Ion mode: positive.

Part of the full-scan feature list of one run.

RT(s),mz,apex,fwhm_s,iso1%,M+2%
1034,443.342,3.4e1,8,-,-
1034,666.716,2.8e1,6,-,-
1034,537.517,2.4e1,7,-,-
1034,173.091,1.0e1,8,-,-
1034,574.540,4.1e1,18,-,-
1034,605.595,3.9e1,4,-,-
1034,660.658,3.8e1,6,-,-
1034,146.991,3.4e1,3,-,-
1034,556.604,2.1e1,3,-,-
1034,569.587,2.1e1,9,-,-
1034,752.751,1.6e1,4,-,-
1034,569.472,1.4e1,4,-,-
1034,480.462,1.3e1,6,-,-
1034,756.738,1.0e1,4,-,-
1035,661.650,4.2e1,8,-,-
1035,644.615,3.8e1,7,-,-
1035,575.529,3.4e1,8,-,-
1035,551.541,3.1e1,11,-,-
1035,611.542,1.7e1,4,-,-
1035,744.749,1.7e1,4,-,-
1035,111.020,1.2e1,6,-,-
1035,567.570,4.1e1,11,-,-
1035,182.196,4.1e1,15,-,-
1035,595.605,4.0e1,5,-,-
1035,581.581,3.9e1,5,-,-
1035,647.629,3.6e1,13,-,-
1035,539.543,3.4e1,4,-,-
1035,496.499,2.2e1,9,-,-
1035,571.478,1.9e1,6,-,-
1035,494.470,1.8e1,6,-,-
1035,507.483,1.8e1,10,-,-
1035,124.090,1.1e1,5,-,-
1036,560.530,3.4e1,4,-,-
1036,526.446,2.9e1,8,-,-
1036,519.478,1.8e1,5,-,-
1036,243.128,8.1e0,6,-,-
1036,607.611,4.2e1,3,-,-
1036,673.637,2.9e1,8,-,-
1036,265.969,2.6e1,10,-,-
1036,730.709,2.1e1,5,-,-
1036,217.115,2.1e1,5,-,-
1036,514.549,1.2e1,3,-,-
1036,452.418,1.1e1,6,-,-
1036,503.442,1.0e1,4,-,-
1037,441.309,3.1e1,6,-,-
1037,419.333,2.5e1,7,-,-
1037,717.715,1.9e1,8,-,-
1037,102.097,1.9e1,5,-,-
1037,105.962,1.2e1,5,-,-
1037,751.510,1.0e1,4,-,-
1037,649.660,3.2e1,5,-,-
1037,651.671,2.2e1,6,-,-
1037,533.494,2.0e1,4,-,-
1037,687.668,1.9e1,10,-,-
1037,229.148,1.6e1,6,-,-
1038,579.566,3.5e1,8,-,-
1038,512.523,3.5e1,15,-,-
1038,484.495,2.5e1,8,-,-
1038,681.732,9.1e0,5,-,-
1038,226.962,3.4e1,8,-,-
1038,563.544,3.0e1,3,-,-
1038,158.971,3.0e1,9,-,-
1038,355.289,2.8e1,6,-,-
1038,537.529,2.6e1,11,-,-
1038,430.937,1.2e1,4,-,-
1038,111.024,1.2e1,10,-,-
1039,524.528,4.3e1,10,-,-
1039,637.655,3.2e1,6,-,-
1039,586.540,2.9e1,7,-,-
1039,158.967,2.2e1,8,-,-
1039,703.680,2.0e1,5,-,-
1039,331.220,1.7e1,5,-,-
1039,621.451,1.7e1,3,-,-
1039,197.977,9.1e0,5,-,-
1039,548.529,4.3e1,10,-,-
1039,609.623,3.2e1,3,-,-
1039,510.504,3.0e1,3,-,-
1039,545.485,2.0e1,6,-,-
1039,511.515,1.9e1,3,-,-
1039,585.507,1.8e1,4,-,-
1039,421.349,1.5e1,7,-,-
1039,480.468,1.2e1,6,-,-
1040,635.634,4.3e1,7,-,-
1040,595.603,4.1e1,4,-,-
1040,561.521,2.9e1,5,-,-
1040,613.545,2.2e1,4,-,-
1040,575.429,1.9e1,5,-,-
1040,641.597,1.7e1,3,-,-
1040,526.550,3.5e1,8,-,-
1040,691.685,2.2e1,4,-,-
1040,498.519,2.1e1,6,-,-
1040,643.607,1.6e1,4,-,-
1041,688.665,3.9e1,5,-,-
1041,615.569,2.6e1,3,-,-
1041,617.566,2.2e1,3,-,-
1041,558.508,1.5e1,4,-,-
1041,399.325,3.1e1,3,-,-
1041,508.493,2.8e1,15,-,-
1041,571.481,2.6e1,5,-,-
1041,726.708,2.5e1,5,-,-
